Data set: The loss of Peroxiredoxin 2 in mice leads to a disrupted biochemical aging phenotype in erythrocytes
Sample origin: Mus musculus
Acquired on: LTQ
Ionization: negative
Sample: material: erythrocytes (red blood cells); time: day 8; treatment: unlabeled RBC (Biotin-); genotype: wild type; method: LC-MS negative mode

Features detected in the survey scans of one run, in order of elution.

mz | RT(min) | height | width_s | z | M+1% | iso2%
451.6 | 6.41 | 1.7e3 | 3 | - | - | -
276.0 | 6.41 | 1.5e3 | 6 | - | - | -
523.4 | 6.41 | 1.2e3 | 3 | - | - | -
288.0 | 6.41 | 1.1e3 | 3 | - | - | -
462.0 | 6.41 | 9.9e2 | 2 | - | - | -
414.0 | 6.41 | 9.7e2 | 4 | - | - | -
177.1 | 6.41 | 6.7e3 | 16 | - | - | -
274.1 | 6.41 | 5.4e3 | 2 | - | - | -
267.3 | 6.41 | 2.8e3 | 6 | - | - | -
280.4 | 6.41 | 2.4e3 | 6 | - | - | -
332.4 | 6.41 | 2.4e3 | 7 | - | - | -
476.3 | 6.41 | 2.1e3 | 2 | - | - | -
466.6 | 6.41 | 2.0e3 | 4 | - | - | -
339.6 | 6.41 | 1.9e3 | 6 | - | - | -
236.2 | 6.41 | 1.8e3 | 3 | - | - | -
441.8 | 6.41 | 1.8e3 | 5 | - | - | -
289.0 | 6.41 | 1.6e3 | 8 | - | - | -
307.1 | 6.41 | 1.4e3 | 5 | - | - | -
404.4 | 6.41 | 1.2e3 | 6 | - | - | -
748.7 | 6.41 | 1.1e3 | 3 | - | - | -
394.1 | 6.41 | 1.0e3 | 3 | - | - | -
414.3 | 6.41 | 1.0e3 | 3 | - | - | -
449.1 | 6.41 | 9.9e2 | 3 | - | - | -
111.3 | 6.42 | 5.8e3 | 7 | - | - | -
286.5 | 6.42 | 4.9e3 | 4 | - | - | -
258.3 | 6.42 | 3.6e3 | 9 | - | - | -
400.4 | 6.42 | 3.1e3 | 2 | - | - | -
376.3 | 6.42 | 2.4e3 | 3 | - | - | -
322.8 | 6.42 | 2.2e3 | 5 | - | - | -
345.2 | 6.42 | 2.1e3 | 2 | - | - | -
310.7 | 6.42 | 2.1e3 | 4 | - | - | -
432.4 | 6.42 | 1.9e3 | 3 | - | - | -
425.3 | 6.42 | 1.6e3 | 3 | - | - | -
416.0 | 6.42 | 1.6e3 | 2 | - | - | -
572.3 | 6.42 | 1.1e3 | 4 | - | - | -
545.9 | 6.43 | 1.9e3 | 3 | - | - | -
354.6 | 6.43 | 1.6e3 | 8 | - | - | -
429.5 | 6.43 | 1.5e3 | 4 | - | - | -
373.4 | 6.43 | 1.5e3 | 3 | - | - | -
431.5 | 6.43 | 1.2e3 | 2 | - | - | -
106.4 | 6.43 | 9.6e3 | 13 | - | - | -
242.4 | 6.43 | 3.9e3 | 6 | - | - | -
444.6 | 6.43 | 1.7e3 | 4 | - | - | -
395.3 | 6.43 | 1.6e3 | 4 | - | - | -
482.5 | 6.43 | 1.4e3 | 3 | - | - | -
564.7 | 6.43 | 1.4e3 | 6 | - | - | -
478.4 | 6.43 | 1.3e3 | 6 | - | - | -
359.7 | 6.43 | 1.2e3 | 3 | - | - | -
370.0 | 6.43 | 1.1e3 | 4 | - | - | -
479.5 | 6.43 | 1.1e3 | 6 | - | - | -
421.5 | 6.43 | 1.1e3 | 3 | - | - | -
472.6 | 6.43 | 1.0e3 | 9 | - | - | -
291.2 | 6.43 | 1.0e3 | 5 | - | - | -
325.3 | 6.44 | 1.5e3 | 4 | - | - | -
459.8 | 6.44 | 1.5e3 | 7 | - | - | -
514.7 | 6.44 | 1.5e3 | 2 | - | - | -
385.0 | 6.44 | 1.0e3 | 4 | - | - | -
342.3 | 6.44 | 9.3e2 | 5 | - | - | -
250.3 | 6.45 | 3.5e3 | 3 | - | - | -
378.1 | 6.45 | 2.5e3 | 4 | - | - | -
375.1 | 6.45 | 1.6e3 | 2 | - | - | -
430.7 | 6.45 | 1.5e3 | 2 | - | - | -
445.6 | 6.45 | 1.5e3 | 2 | - | - | -
352.4 | 6.45 | 1.5e3 | 4 | - | - | -
390.7 | 6.45 | 1.4e3 | 2 | - | - | -
413.2 | 6.45 | 1.1e3 | 8 | - | - | -
397.5 | 6.45 | 1.1e3 | 4 | - | - | -
592.7 | 6.45 | 1.1e3 | 3 | - | - | -
502.3 | 6.45 | 1.0e3 | 7 | - | - | -
473.6 | 6.45 | 1.0e3 | 3 | - | - | -
402.7 | 6.45 | 9.7e2 | 3 | - | - | -
212.2 | 6.46 | 6.4e3 | 3 | - | - | -
501.7 | 6.46 | 2.0e3 | 5 | - | - | -
337.4 | 6.46 | 1.4e3 | 3 | - | - | -
262.3 | 6.46 | 1.3e3 | 3 | - | - | -
388.0 | 6.46 | 1.2e3 | 4 | - | - | -
585.6 | 6.46 | 1.0e3 | 4 | - | - | -
327.0 | 6.46 | 9.8e2 | 2 | - | - | -
392.1 | 6.46 | 9.8e2 | 5 | - | - | -
499.3 | 6.46 | 9.6e2 | 4 | - | - | -
245.2 | 6.46 | 3.2e3 | 5 | - | - | -
288.5 | 6.46 | 2.3e3 | 3 | - | - | -
323.2 | 6.46 | 1.8e3 | 6 | - | - | -
380.1 | 6.46 | 1.4e3 | 3 | - | - | -
450.7 | 6.46 | 1.4e3 | 3 | - | - | -
463.7 | 6.46 | 1.3e3 | 3 | - | - | -
369.1 | 6.46 | 1.2e3 | 4 | - | - | -
588.7 | 6.46 | 9.4e2 | 2 | - | - | -
398.3 | 6.46 | 9.3e2 | 3 | - | - | -
563.4 | 6.46 | 9.3e2 | 4 | - | - | -
247.0 | 6.47 | 2.7e3 | 7 | - | - | -
251.1 | 6.48 | 4.5e3 | 3 | - | - | -
397.0 | 6.48 | 1.7e3 | 2 | - | - | -
240.2 | 6.48 | 1.5e3 | 5 | - | - | -
530.9 | 6.48 | 1.3e3 | 4 | - | - | -
358.5 | 6.48 | 1.2e3 | 4 | - | - | -
433.1 | 6.48 | 1.1e3 | 3 | - | - | -
562.0 | 6.48 | 1.0e3 | 3 | - | - | -
386.8 | 6.48 | 1.0e3 | 2 | - | - | -
144.3 | 6.49 | 5.5e3 | 10 | - | - | -
